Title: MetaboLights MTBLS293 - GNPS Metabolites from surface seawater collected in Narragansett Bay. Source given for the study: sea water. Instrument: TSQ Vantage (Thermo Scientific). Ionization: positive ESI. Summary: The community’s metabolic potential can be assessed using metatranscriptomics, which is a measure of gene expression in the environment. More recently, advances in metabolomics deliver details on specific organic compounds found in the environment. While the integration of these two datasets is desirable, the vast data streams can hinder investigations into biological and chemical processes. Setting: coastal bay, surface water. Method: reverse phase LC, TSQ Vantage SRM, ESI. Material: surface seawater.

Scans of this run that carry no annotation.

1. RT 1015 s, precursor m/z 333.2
109.0 22
161.0 15
163.0 32
178.9 7
197.0 6
203.3 10
269.4 7
287.2 11
297.1 17
315.1 100

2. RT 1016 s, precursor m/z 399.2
234.1 81
296.3 27
321.2 46
322.1 18
338.5 25
339.3 39
353.1 20
368.3 24
371.1 29
381.2 100

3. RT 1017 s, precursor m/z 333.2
149.0 8
203.0 8
222.8 7
265.3 8
271.1 7
281.1 17
289.2 9
290.1 7
299.3 68
317.1 100

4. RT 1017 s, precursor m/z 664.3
231.2 21
323.1 43
467.1 100
484.9 26
528.0 22
606.2 21
607.4 68
629.2 72
646.2 28
647.0 62

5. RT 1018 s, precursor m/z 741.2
346.9 4
391.0 5
437.1 25
437.7 14
455.1 100
465.7 14
558.2 7
705.2 11
722.4 11
723.5 9

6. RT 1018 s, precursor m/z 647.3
283.5 32
445.7 38
485.0 35
523.2 28
549.1 52
559.2 28
589.2 100
590.4 67
629.0 54
638.2 38

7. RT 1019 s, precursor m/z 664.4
324.2 22
343.2 23
468.2 67
583.9 18
593.8 21
610.8 28
619.1 21
629.0 21
630.5 67
647.8 100

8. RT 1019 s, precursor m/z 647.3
313.2 31
353.0 20
414.1 24
468.2 37
481.0 23
570.2 34
589.4 100
590.2 77
612.2 91
630.0 93

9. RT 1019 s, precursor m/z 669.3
365.2 5
507.2 100
508.3 18

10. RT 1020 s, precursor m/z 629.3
211.3 16
213.1 22
297.1 23
305.2 50
321.2 23
357.1 17
413.3 53
431.3 34
449.3 100
467.0 20

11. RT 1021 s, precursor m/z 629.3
213.1 37
230.9 34
255.2 40
256.1 40
306.1 69
414.2 43
432.2 48
450.3 100
468.3 72
611.6 64

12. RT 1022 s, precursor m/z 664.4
217.2 12
290.9 9
343.2 76
466.9 9
469.1 24
539.2 10
566.3 17
585.4 100
631.3 40
648.8 19
